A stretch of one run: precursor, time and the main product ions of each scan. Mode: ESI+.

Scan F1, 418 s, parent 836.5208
```text
146.9678	12
146.9848	8
184.0717	100
206.0500	7
283.0154	25
576.4996	55
577.5052	26
655.6151	7
776.5881	11
836.5168	20
```

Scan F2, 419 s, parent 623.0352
```text
393.9713	22
413.9768	16
415.9733	15
455.9893	20
475.9953	23
477.9923	34
540.0032	92
541.0062	11
558.0172	30
623.0328	100
```

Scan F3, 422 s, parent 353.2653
```text
124.9996	16
184.0708	100
185.0695	4
186.0751	4
264.2018	6
264.2669	34
265.2701	19
```

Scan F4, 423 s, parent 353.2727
```text
95.0539	3
95.0793	4
96.0637	5
104.1097	5
124.9998	19
184.0737	100
185.0735	6
256.2586	4
264.2685	30
265.2702	16
```

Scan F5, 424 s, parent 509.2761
```text
98.9833	5
184.0731	6
453.2162	14
509.2794	100
```

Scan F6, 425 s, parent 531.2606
```text
112.0974	7
140.0604	7
212.0553	6
287.1174	6
326.8929	6
339.2145	6
354.2570	6
375.1687	8
458.4863	10
531.2573	100
```

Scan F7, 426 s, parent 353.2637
```text
102.0858	3
112.0128	3
124.9989	9
149.0140	5
184.0724	100
185.0819	11
264.2701	30
265.2695	12
313.2135	3
353.2592	19
```

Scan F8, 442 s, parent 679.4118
```text
134.9983	4
184.0730	31
200.9538	10
216.9259	4
226.9518	3
282.2892	4
413.2768	3
536.5159	6
677.4169	4
679.4196	100
```

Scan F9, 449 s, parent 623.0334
```text
331.9551	18
393.9658	27
413.9807	14
415.9664	15
455.9854	21
475.9933	21
477.9892	31
540.0088	100
558.0225	37
623.0336	88
```

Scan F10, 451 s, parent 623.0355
```text
331.9530	14
351.9603	13
393.9785	16
413.9754	17
455.9893	14
475.9848	20
477.9886	52
540.0074	99
558.0193	37
623.0297	100
```

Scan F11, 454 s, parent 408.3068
```text
128.9392	5
135.0003	7
166.0238	7
178.1319	5
184.0708	100
185.0767	14
238.2067	6
250.1658	14
264.2651	35
265.2707	9
```

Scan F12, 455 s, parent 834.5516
```text
146.9785	17
184.0722	100
185.0796	7
283.0118	20
348.2906	7
574.5049	10
576.4906	11
649.5197	6
652.5987	13
776.6002	12
```

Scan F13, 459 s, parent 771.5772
```text
171.0086	2
184.0724	47
185.0771	2
189.0177	2
226.9497	2
301.1364	15
381.2901	5
413.2633	100
414.2672	26
415.2696	3
```

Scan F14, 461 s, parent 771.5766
```text
171.0061	1
184.0730	36
185.0724	2
189.0150	3
301.1393	12
381.2966	3
413.2631	100
414.1832	2
414.2664	24
415.2693	3
```

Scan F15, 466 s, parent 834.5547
```text
146.9809	25
184.0728	100
283.0137	22
574.5161	25
576.5005	12
652.5873	16
654.6074	10
776.5928	12
777.6241	12
834.5447	11
```

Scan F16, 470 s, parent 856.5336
```text
104.0999	6
146.9814	17
163.0583	7
184.0132	8
184.0385	6
184.0732	100
185.0785	7
239.2343	8
286.9846	52
856.5375	32
```

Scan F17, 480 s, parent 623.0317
```text
331.9501	14
393.9727	19
413.9659	14
455.9881	18
475.9971	20
477.9869	36
540.0055	76
557.9548	10
558.0167	29
623.0341	100
```

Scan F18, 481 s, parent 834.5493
```text
146.9797	25
184.0735	100
283.0157	22
348.2844	13
574.5137	23
649.5145	23
652.6015	21
776.5980	14
832.5795	14
834.5497	12
```

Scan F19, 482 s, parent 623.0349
```text
331.9581	14
393.9636	21
413.9772	19
415.9698	19
455.9856	35
475.9867	24
477.9877	48
540.0065	88
558.0067	25
623.0267	100
```

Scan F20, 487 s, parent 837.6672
```text
146.9807	42
184.0425	19
184.0728	100
212.1034	34
283.0171	20
574.5229	23
652.5908	28
653.6052	22
654.6113	18
776.5880	21
```

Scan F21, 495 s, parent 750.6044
```text
146.9813	3
184.0736	8
189.0164	3
301.1405	15
302.1446	3
413.2646	100
414.2682	27
415.2697	3
570.5255	6
694.5173	4
```

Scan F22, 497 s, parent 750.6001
```text
146.9787	4
184.0691	7
189.0181	4
301.1366	18
413.2649	100
414.2661	21
415.2636	5
570.5182	12
694.5102	7
695.5253	4
```

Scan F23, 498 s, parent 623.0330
```text
331.9501	18
393.9740	19
413.9809	22
455.9883	16
475.9930	23
477.9886	43
540.0049	88
541.0190	15
558.0217	38
623.0354	100
```

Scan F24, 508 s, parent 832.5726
```text
146.9832	32
184.0717	100
200.9535	11
413.2581	11
441.2910	15
574.5020	11
649.5094	24
652.6016	16
773.5135	19
776.5964	15
```

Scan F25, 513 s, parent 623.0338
```text
226.9532	14
351.9621	17
393.9692	36
455.9868	22
475.9998	19
477.9920	40
540.0054	88
541.0002	14
558.0128	39
623.0319	100
```

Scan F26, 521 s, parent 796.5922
```text
146.9814	42
158.9611	8
184.0732	100
200.9458	17
226.9528	16
270.9542	7
302.8906	9
310.9382	11
552.5369	8
627.5172	9
```

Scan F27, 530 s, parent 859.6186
```text
158.9635	3
226.9503	11
301.1402	10
413.1774	11
413.2614	100
414.2040	3
414.2679	20
462.8704	3
469.3206	10
470.3638	4
```

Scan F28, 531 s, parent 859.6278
```text
184.0606	8
200.9580	17
226.9519	15
301.1319	12
413.1784	9
413.2675	100
414.2557	21
469.3221	38
470.3094	10
470.3441	10
```

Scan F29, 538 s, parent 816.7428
```text
158.9647	3
184.0730	100
185.0750	10
200.9482	6
216.9230	5
226.9042	3
226.9490	11
270.9770	6
378.9201	3
816.7435	31
```

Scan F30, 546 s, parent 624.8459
```text
158.9662	6
216.9120	9
226.9511	21
393.9717	7
475.9938	7
478.0002	7
540.0047	16
558.0212	6
622.0273	100
623.0376	24
```

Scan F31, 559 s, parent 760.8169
```text
158.9626	11
184.0732	100
185.0800	7
200.9563	6
216.9176	18
218.9161	5
226.9504	42
227.9547	5
284.9100	4
352.8978	11
```

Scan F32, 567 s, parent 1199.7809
```text
226.9508	5
243.9447	2
352.9010	2
362.9289	3
420.8888	3
488.8888	2
569.3920	2
1197.6855	5
1197.7676	15
1199.7821	100
```

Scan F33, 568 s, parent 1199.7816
```text
378.8198	1
379.8793	1
921.5790	1
922.5826	2
927.7827	1
1197.7092	2
1197.7600	3
1199.7772	100
```

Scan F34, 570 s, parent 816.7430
```text
134.9985	14
184.0715	65
185.0768	14
200.9479	12
216.9178	14
226.9507	14
270.9704	15
396.8882	9
574.5167	17
816.7393	100
```

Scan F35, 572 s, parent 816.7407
```text
184.0716	24
200.9527	18
216.9171	8
226.9350	14
226.9529	15
270.9750	19
336.9018	7
336.9329	12
574.5162	11
816.7377	100
```

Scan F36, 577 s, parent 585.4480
```text
132.9913	5
135.0009	7
200.9526	10
226.9587	9
243.9399	7
244.9816	11
397.3198	4
529.3785	14
530.3860	4
585.4446	100
```

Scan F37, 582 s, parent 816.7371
```text
135.0046	13
184.0772	32
200.9509	12
226.9529	32
270.9762	31
336.9229	9
342.8594	8
352.8943	10
574.5159	11
816.7381	100
```

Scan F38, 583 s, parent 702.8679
```text
158.9319	4
158.9617	29
184.0586	3
200.9437	2
216.9237	5
226.9515	100
280.3000	3
294.9390	6
362.9225	10
699.6992	3
```

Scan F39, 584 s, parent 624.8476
```text
158.9621	15
200.9519	10
216.9203	29
218.9150	9
226.9525	34
311.2924	13
340.3586	15
540.0049	21
622.0306	100
623.0298	22
```

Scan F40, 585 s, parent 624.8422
```text
158.9640	31
216.9191	27
218.9148	14
226.9543	45
311.2967	12
340.3558	15
477.9840	16
540.0012	22
622.0307	100
623.0273	21
```

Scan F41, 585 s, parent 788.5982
```text
135.0070	7
158.9594	7
184.0709	100
187.0384	7
200.9522	8
226.9526	25
243.9371	12
244.9713	8
310.9221	7
378.9223	8
```

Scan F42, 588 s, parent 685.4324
```text
685.4319	100
```

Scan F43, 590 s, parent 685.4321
```text
685.4324	100
```

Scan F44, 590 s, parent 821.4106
```text
200.9547	4
216.9200	6
226.9497	14
685.2731	3
685.4318	100
686.4391	50
687.4396	16
688.4395	4
817.7327	5
818.7528	4
```

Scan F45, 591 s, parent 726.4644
```text
685.4332	100
686.2353	1
686.4374	48
687.4400	12
688.4406	2
726.4559	1
```

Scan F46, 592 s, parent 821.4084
```text
158.9632	7
216.9231	14
226.9335	7
226.9537	17
685.2899	7
685.4318	100
686.4371	47
687.4324	6
688.4518	5
817.7209	7
```

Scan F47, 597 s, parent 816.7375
```text
135.0060	16
153.1363	21
184.0739	31
200.9526	10
216.9232	13
226.9516	16
270.9763	21
336.9263	9
685.4346	21
816.7407	100
```

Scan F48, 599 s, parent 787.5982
```text
124.0842	10
184.0737	88
187.0354	100
188.0430	12
226.9464	23
244.9747	12
311.0096	10
447.8999	11
623.5556	17
787.5893	57
```

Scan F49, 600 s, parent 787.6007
```text
184.0737	71
187.0347	100
188.0412	17
200.9488	6
205.0487	7
226.9542	14
243.9420	4
294.9359	6
623.5522	8
787.5899	21
```

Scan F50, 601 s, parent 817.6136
```text
100.1094	12
134.9987	24
158.9655	19
184.0691	26
216.9261	13
226.9501	49
270.9761	53
271.9744	12
352.8899	9
817.6122	100
```

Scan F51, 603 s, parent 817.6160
```text
158.9587	5
184.0658	10
216.9231	21
226.9476	20
270.9447	6
270.9787	31
336.9232	6
362.9186	7
815.6614	6
817.6047	100
```

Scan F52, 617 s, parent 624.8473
```text
134.9978	12
200.9560	11
216.9194	46
218.9209	9
226.9534	39
415.9726	11
540.0015	24
621.9468	19
622.0267	100
623.0093	18
```

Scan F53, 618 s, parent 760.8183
```text
158.9633	23
184.0741	64
200.9523	12
216.9182	33
218.9199	26
226.9120	14
226.9500	100
244.9771	13
270.9852	9
352.8932	13
```

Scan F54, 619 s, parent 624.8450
```text
158.9640	24
200.9543	13
216.9211	32
226.9512	53
311.2840	8
340.3290	8
477.9900	15
540.0010	19
622.0295	100
623.0260	19
```

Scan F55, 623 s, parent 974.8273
```text
158.9597	20
216.9218	11
226.9507	100
294.9161	12
294.9388	22
362.9265	65
430.9127	41
498.8713	11
498.9016	18
566.8851	14
```

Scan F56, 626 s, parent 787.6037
```text
158.9590	9
184.0712	47
187.0359	100
188.0379	7
205.0393	6
226.9504	26
244.9816	6
270.9716	6
718.6476	13
719.6639	9
```

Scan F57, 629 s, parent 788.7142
```text
158.9619	11
184.0746	50
187.0365	100
188.0368	12
226.9505	29
546.4883	12
623.5550	8
718.6705	20
719.6736	12
788.7115	93
```

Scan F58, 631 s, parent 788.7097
```text
184.0714	47
187.0360	76
188.0351	8
200.9489	7
226.9508	20
270.9796	9
546.4963	8
718.6816	10
719.6674	9
788.7092	100
```

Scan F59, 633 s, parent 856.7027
```text
135.0056	17
158.9657	23
200.9486	18
226.9494	65
314.9869	13
378.9160	14
718.6465	19
788.7073	100
789.7097	40
790.7167	13
```

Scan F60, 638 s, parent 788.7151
```text
158.9664	6
184.0732	27
187.0371	30
200.9522	4
226.9551	17
243.9431	5
244.9734	4
546.4824	5
547.4813	4
788.7125	100
```

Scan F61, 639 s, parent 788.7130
```text
158.9617	4
184.0745	36
187.0365	31
188.0440	3
226.9505	16
243.9386	5
312.0398	3
546.4902	9
718.6542	4
788.7125	100
```

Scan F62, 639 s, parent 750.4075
```text
135.0052	6
226.9535	15
270.9833	6
413.2655	8
709.2678	8
709.3755	100
710.2646	7
710.3879	41
711.3806	51
712.3833	18
```

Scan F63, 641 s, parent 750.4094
```text
135.0055	17
216.9222	12
226.9493	31
270.9737	36
413.2683	20
414.2750	17
709.3892	100
710.3856	51
711.3909	35
712.3904	12
```

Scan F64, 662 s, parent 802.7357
```text
158.9654	6
189.0123	6
226.9486	43
270.9834	6
301.1412	7
362.9298	9
413.2665	100
414.2727	21
430.9102	9
802.7361	22
```

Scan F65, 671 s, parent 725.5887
```text
226.9414	18
270.9754	10
294.9380	9
314.9889	8
317.2067	100
318.2089	10
413.2629	11
685.4268	34
686.4335	22
725.5950	28
```

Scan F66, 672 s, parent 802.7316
```text
158.9666	16
226.9550	56
270.9784	7
294.9394	6
301.1283	11
362.9234	9
413.2626	100
414.2719	19
560.4829	9
802.7333	74
```

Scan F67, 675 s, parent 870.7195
```text
158.9501	14
226.9530	100
243.9414	14
256.9612	12
270.9826	19
430.9146	19
802.5781	13
802.6241	12
802.7172	61
803.7316	41
```

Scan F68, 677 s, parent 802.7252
```text
134.9969	3
158.9639	9
226.9524	27
301.1227	8
362.9300	4
413.2633	61
414.2649	14
560.4943	9
561.4944	3
802.7239	100
```

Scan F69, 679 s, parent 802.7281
```text
158.9646	4
226.9520	31
256.9621	3
301.1435	6
413.2615	49
414.2740	13
415.2745	4
560.4981	9
574.5238	4
802.7256	100
```

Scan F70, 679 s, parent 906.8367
```text
158.9673	8
226.9519	100
227.9191	5
294.9423	10
362.9206	30
430.9131	25
431.9170	5
498.8985	13
566.8845	6
570.3660	4
```

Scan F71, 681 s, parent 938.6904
```text
200.9520	9
226.9497	100
270.9647	10
294.9290	14
362.9306	24
392.8898	9
430.8974	11
802.7311	58
803.7242	30
804.6720	8
```

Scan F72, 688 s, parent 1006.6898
```text
158.9651	19
226.9495	100
294.9159	6
294.9427	6
362.9294	8
664.7401	6
802.5833	6
802.7203	37
803.6347	7
803.7050	25
```

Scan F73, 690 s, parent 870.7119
```text
158.9546	3
226.9501	19
270.9781	3
327.2296	4
362.9275	6
802.5811	4
802.7261	100
803.5510	3
803.7252	48
804.7294	10
```

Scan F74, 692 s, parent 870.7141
```text
226.9473	18
227.9537	4
294.9451	6
362.9256	11
430.9051	5
802.5352	4
802.7272	100
803.7249	50
804.7351	12
805.6880	5
```

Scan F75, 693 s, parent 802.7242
```text
226.9487	5
294.9255	1
301.1403	1
413.2633	14
414.2623	2
430.9026	1
560.5009	5
561.5034	4
562.4901	1
802.7244	100
```

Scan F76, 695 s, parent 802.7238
```text
158.9602	2
226.9463	5
301.1253	1
362.9260	1
413.2596	15
414.2567	4
560.5016	8
561.4926	2
562.4891	1
802.7227	100
```

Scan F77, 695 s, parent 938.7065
```text
158.9654	6
226.9471	24
270.9504	4
362.9127	4
560.5167	4
802.7234	100
803.5843	4
803.7228	49
804.5592	5
804.7144	15
```

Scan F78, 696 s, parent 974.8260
```text
158.9648	13
226.9509	100
294.9410	24
362.9188	34
430.9120	46
498.8811	11
498.9138	11
566.8861	11
634.8776	8
702.8505	9
```

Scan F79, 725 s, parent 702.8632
```text
158.9632	29
162.0502	2
226.9490	100
227.9480	4
228.9561	2
294.9401	12
298.0270	2
362.9283	7
430.8897	3
700.6730	2
```

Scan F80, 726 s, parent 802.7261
```text
158.9635	15
200.9502	13
226.9525	92
270.9773	11
294.9359	12
301.1449	14
362.9323	11
413.2655	87
414.2670	16
802.7267	100
```

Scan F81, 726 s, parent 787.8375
```text
158.9680	15
184.0715	100
185.0759	11
200.9530	11
226.9505	65
243.9411	19
256.9619	6
270.9719	7
294.9412	7
310.9291	8
```

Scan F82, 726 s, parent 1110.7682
```text
226.9482	100
270.9673	8
294.9308	9
362.9235	37
430.8134	8
430.9068	43
498.8993	22
566.8875	21
634.8754	8
702.8451	9
```

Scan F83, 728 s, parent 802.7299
```text
158.9636	27
184.0724	11
200.9496	30
226.9491	100
243.9456	15
301.1448	10
362.9167	11
413.2603	34
414.2673	12
802.7202	80
```

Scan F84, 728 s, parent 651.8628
```text
135.0036	11
158.9591	24
175.9548	11
200.9409	10
216.9230	7
226.9488	100
227.9383	6
243.9393	9
244.9709	14
252.8646	6
```

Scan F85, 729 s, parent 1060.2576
```text
158.9576	18
200.9507	16
226.9500	86
243.9410	11
362.9268	26
430.9090	20
447.9093	15
515.8813	12
566.8853	9
1060.2505	100
```

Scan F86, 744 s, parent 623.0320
```text
331.9531	13
393.9686	25
413.9787	13
415.9705	18
455.9941	28
475.9944	27
477.9919	38
540.0040	100
558.0173	36
623.0335	88
```

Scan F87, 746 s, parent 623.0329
```text
331.9560	12
393.9680	27
413.9814	13
415.9731	13
455.9864	15
475.9918	22
477.9861	33
540.0055	100
558.0162	31
623.0298	73
```

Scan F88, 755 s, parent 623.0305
```text
393.9696	22
413.9745	16
415.9712	13
455.9887	21
475.9933	24
477.9886	36
540.0077	100
541.0074	13
558.0162	33
623.0336	85
```

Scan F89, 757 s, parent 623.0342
```text
393.9713	22
413.9729	12
415.9747	16
455.9848	17
475.9893	21
477.9905	42
540.0063	95
541.0103	12
558.0173	36
623.0317	100
```

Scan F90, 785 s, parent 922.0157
```text
139.0472	4
243.0406	4
413.2260	5
452.9621	3
512.8334	3
565.9799	4
644.0221	4
789.9918	6
922.0203	100
```

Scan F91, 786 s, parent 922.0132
```text
301.1377	4
414.2922	3
622.0369	3
677.9525	3
789.9692	3
791.0067	3
922.0076	100
```

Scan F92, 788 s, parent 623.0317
```text
331.9530	13
393.9691	22
413.9775	15
415.9751	15
455.9880	23
475.9940	25
477.9883	39
540.0062	100
558.0186	39
623.0317	91
```

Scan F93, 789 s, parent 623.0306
```text
393.9701	23
413.9760	15
415.9738	15
455.9857	19
475.9942	24
477.9904	38
540.0057	100
541.0127	13
558.0146	34
623.0302	81
```

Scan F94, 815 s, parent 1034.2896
```text
171.0048	2
301.1039	3
301.1445	10
302.1364	4
413.2621	100
414.1723	2
414.2661	32
415.2756	7
432.2844	2
643.9973	3
```

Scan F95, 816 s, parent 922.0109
```text
413.2487	3
773.9233	2
789.9728	4
922.0104	100
```

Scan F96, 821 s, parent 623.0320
```text
393.9695	25
413.9761	16
415.9724	18
455.9881	22
475.9931	24
477.9895	43
540.0050	100
541.0110	14
558.0142	35
623.0316	91
```

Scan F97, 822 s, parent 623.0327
```text
331.9541	12
393.9698	20
413.9748	13
415.9704	14
455.9894	19
475.9956	20
477.9895	39
540.0076	100
558.0168	35
623.0317	84
```

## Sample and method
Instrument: maXis
Run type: blank
Method: positive mode LC-MS/MS, maXis
Project: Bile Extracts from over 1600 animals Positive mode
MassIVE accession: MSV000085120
